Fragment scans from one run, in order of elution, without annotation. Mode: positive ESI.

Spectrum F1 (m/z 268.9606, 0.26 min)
96.9218[20] 110.0713[16] 112.8957[24] 114.8931[88] 116.8910[100]
122.0714[13] 134.0188[34] 136.0617[25] 164.0819[21] 210.0873[48]

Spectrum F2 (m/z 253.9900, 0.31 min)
84.0809[9] 84.9598[4] 110.0713[10] 123.0552[100] 167.0816[4]
199.0198[5] 207.0011[4] 208.9548[44] 210.1236[11] 231.9709[11]

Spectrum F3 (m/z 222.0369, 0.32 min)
114.1026[17] 171.0250[41] 172.0261[7] 181.0092[6] 189.0355[69]
190.0369[12] 199.0198[100] 200.0213[20] 217.0306[34] 218.0321[7]

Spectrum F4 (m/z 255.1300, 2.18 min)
55.0548[3] 83.0217[5] 83.0857[3] 113.9635[3] 195.0992[100]
195.1483[5] 196.1026[13] 213.9227[4] 236.0376[10] 237.1616[5]

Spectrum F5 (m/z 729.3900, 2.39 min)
204.0634[10] 222.0742[5] 347.1581[100] 348.1608[15] 405.2252[23]
406.2277[6]

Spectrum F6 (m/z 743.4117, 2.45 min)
148.0731[8] 191.1153[3] 233.1256[3] 361.1732[100] 362.1771[17]
387.2151[4] 405.2250[90] 406.2279[19]

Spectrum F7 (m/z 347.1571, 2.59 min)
81.0700[1] 95.0856[2] 121.0647[2] 126.0914[1] 148.0733[6]
182.1540[1] 204.0632[37] 205.0662[4] 329.2107[2] 347.1577[100]

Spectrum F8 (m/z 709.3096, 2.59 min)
180.1018[33] 182.0813[14] 303.1691[21] 359.1606[16] 377.1709[100]
378.1737[22] 466.2332[28] 484.2452[20] 502.2547[73] 503.2577[22]

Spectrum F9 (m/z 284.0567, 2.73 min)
187.0054[7] 225.0210[6] 243.0311[11] 261.0417[100] 262.0445[13]
279.0522[4] 284.0572[3]

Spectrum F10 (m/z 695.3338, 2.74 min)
83.0857[4] 126.0912[14] 166.0864[11] 180.1019[100] 181.1050[9]
291.1698[16] 305.1852[39] 306.1877[6] 309.1800[12] 331.1630[12]

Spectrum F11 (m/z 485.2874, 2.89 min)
86.0966[9] 95.0854[9] 107.0855[9] 110.0714[12] 140.0682[8]
156.0772[8] 377.2839[10] 395.2950[13] 413.3065[13] 485.2874[100]

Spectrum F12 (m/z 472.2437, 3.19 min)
124.0756[5] 168.0656[5] 180.1019[100] 181.1053[10] 303.1696[30]
304.1726[6] 347.1602[29] 348.1635[6] 472.2426[4]

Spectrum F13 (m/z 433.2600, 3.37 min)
81.0700[77] 95.0855[82] 107.0855[86] 109.1012[84] 121.1011[64]
145.1012[64] 308.1119[100] 397.2342[70] 415.2452[65] 433.2632[77]

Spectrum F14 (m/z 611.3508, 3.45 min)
180.1021[42] 287.1389[11] 303.1699[100] 304.1733[19] 319.1653[15]
343.1653[8] 344.1731[12] 361.1759[10] 468.2494[13] 486.2597[13]

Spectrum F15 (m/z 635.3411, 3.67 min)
148.0733[17] 202.0838[44] 203.0880[5] 204.0632[12] 206.0788[18]
327.1679[18] 328.1711[3] 331.1626[100] 332.1659[16] 635.3408[4]

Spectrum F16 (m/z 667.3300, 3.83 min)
148.0733[9] 180.1019[16] 202.0841[7] 233.1286[8] 329.1813[8]
345.1418[14] 357.1793[13] 376.2239[8] 457.1942[100] 458.1982[28]

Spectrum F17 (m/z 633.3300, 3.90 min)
140.0684[4] 148.0730[5] 159.1170[3] 297.1566[11] 315.1672[100]
316.1706[16] 341.1480[4] 355.2633[7] 447.2423[3] 633.3245[14]

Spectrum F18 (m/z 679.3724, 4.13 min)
180.1017[6] 202.0865[6] 262.1071[100] 263.1103[16] 327.1699[4]
345.1802[14] 387.1915[9] 470.2629[8] 595.3497[13] 596.3535[6]

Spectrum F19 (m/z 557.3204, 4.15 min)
108.0807[11] 168.1019[100] 180.1018[17] 229.1222[10] 247.1327[88]
248.1361[13] 265.1431[28] 275.1749[10] 293.1854[72] 294.1885[12]

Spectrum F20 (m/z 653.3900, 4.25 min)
126.0914[7] 134.0964[10] 168.1019[6] 176.1072[10] 194.1175[5]
218.1176[5] 236.1282[100] 237.1316[12] 361.2125[27] 362.2153[6]

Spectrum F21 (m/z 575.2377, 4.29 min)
83.0857[8] 126.0912[9] 166.0865[5] 270.0753[6] 312.0856[9]
330.0969[74] 331.1003[12] 450.1545[100] 451.1579[27] 575.2380[20]

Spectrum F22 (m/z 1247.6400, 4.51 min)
180.1019[37] 333.1254[7] 347.1056[19] 359.1053[23] 365.1159[100]
366.1193[12] 377.1155[5] 472.1893[12] 651.2841[42] 652.2877[13]

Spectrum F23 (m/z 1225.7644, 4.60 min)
159.1171[4] 355.2631[8] 373.2740[12] 409.1846[5] 413.2656[3]
427.1934[18] 445.2037[100] 446.2067[18] 463.2137[14]

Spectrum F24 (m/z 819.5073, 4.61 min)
337.2522[10] 355.2634[27] 356.2668[11] 373.2742[13] 413.2665[54]
414.2697[14] 429.2301[30] 445.2033[16] 447.2421[100] 448.2454[20]

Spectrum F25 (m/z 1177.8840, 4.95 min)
135.1167[5] 175.1481[4] 195.1378[5] 215.1795[7] 221.1537[4]
321.2573[4] 339.2682[11] 357.2790[100] 358.2822[17] 375.2893[7]

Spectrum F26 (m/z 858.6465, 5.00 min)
355.2631[8] 397.3100[100] 398.3136[27] 413.2653[6] 413.3135[7]
414.3102[5] 415.3207[75] 416.3234[17] 468.3680[28] 469.3755[6]

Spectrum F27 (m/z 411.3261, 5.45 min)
57.0704[20] 71.0858[21] 95.0855[23] 107.0856[17] 109.1012[20]
173.0961[19] 285.1863[21] 285.2225[33] 299.2000[30] 411.3290[100]

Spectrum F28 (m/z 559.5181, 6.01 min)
89.0597[2] 133.0873[2] 164.1895[1] 165.0914[14] 166.0953[2]
224.8481[2] 447.8285[2] 559.5175[100]

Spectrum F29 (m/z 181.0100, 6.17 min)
57.9353[5] 98.9612[8] 111.9684[5] 116.9719[100] 139.0973[6]
139.9879[87] 140.0820[4] 140.9961[15] 148.9617[6] 164.0819[10]

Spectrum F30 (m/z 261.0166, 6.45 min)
55.0045[4] 152.9841[9] 170.9954[24] 176.0002[47] 194.0110[100]
238.0013[31]

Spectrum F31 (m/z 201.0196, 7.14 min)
56.0500[3] 114.9565[16] 117.9593[4] 132.9667[15] 135.9821[4]
178.0037[100] 178.9369[3] 178.9599[18] 201.0195[9]

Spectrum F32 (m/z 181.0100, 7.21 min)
57.9353[4] 98.9612[10] 116.9719[100] 125.9722[5] 139.9879[84]
140.0819[3] 140.9959[18] 164.0821[4]

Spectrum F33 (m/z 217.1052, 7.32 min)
80.9481[23] 90.9766[7] 148.9775[10] 173.0812[7] 192.9531[48]
193.0029[54] 194.0179[37] 194.9514[28] 194.9998[32] 217.1042[100]

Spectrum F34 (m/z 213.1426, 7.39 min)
64.0162[53] 88.0758[14] 127.9530[100] 145.0428[16] 148.9270[80]
171.9431[55] 190.0037[10] 190.9858[6] 191.0240[6] 213.1417[70]

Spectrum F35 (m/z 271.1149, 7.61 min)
64.9777[2] 90.9765[8] 103.0390[2] 121.9659[2] 135.0029[44]
162.9980[18] 184.9799[8] 225.1099[4] 226.9162[2] 271.1148[100]

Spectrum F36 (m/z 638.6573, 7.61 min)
59.0496[10] 64.9775[6] 309.3253[35] 310.3085[100] 311.3129[24]
322.9016[6] 327.3355[37] 328.3405[5] 593.5966[11] 594.6031[6]

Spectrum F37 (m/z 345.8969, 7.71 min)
90.9767[100] 228.9097[16] 230.9076[8] 236.9070[5] 268.9516[6]
294.9492[4] 299.8875[4] 306.9670[8] 322.9624[14] 322.9831[7]

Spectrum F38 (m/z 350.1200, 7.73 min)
227.0355[8] 228.0188[4] 229.0146[6] 258.8773[4] 268.0615[100]
269.0645[12] 302.8664[6] 304.8629[4] 309.0878[40] 310.0916[6]

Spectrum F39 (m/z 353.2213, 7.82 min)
83.0607[5] 84.9597[7] 124.0869[17] 148.0869[18] 192.9104[4]
220.9058[6] 230.1400[100] 231.1434[13] 248.9004[20] 266.9111[12]

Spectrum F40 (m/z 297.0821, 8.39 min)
216.8911[56] 232.9282[66] 234.9008[43] 244.8853[100] 246.8847[20]
250.9375[39] 272.8799[64] 274.9098[15] 281.0519[25] 283.0296[85]

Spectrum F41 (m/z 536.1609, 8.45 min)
91.0575[10] 149.0447[9] 167.0554[32] 208.0123[8] 239.0944[9]
281.0507[10] 299.0609[100] 300.0634[16] 363.9011[9] 392.1432[8]

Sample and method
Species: Rattus norvegicus
Acquired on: Q Exactive
Preparation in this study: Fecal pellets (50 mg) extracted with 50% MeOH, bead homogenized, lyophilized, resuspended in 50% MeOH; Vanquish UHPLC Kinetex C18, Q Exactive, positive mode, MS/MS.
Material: feces
Title: ONR RatStudy
Tags: Sleep Deprivation
Accession: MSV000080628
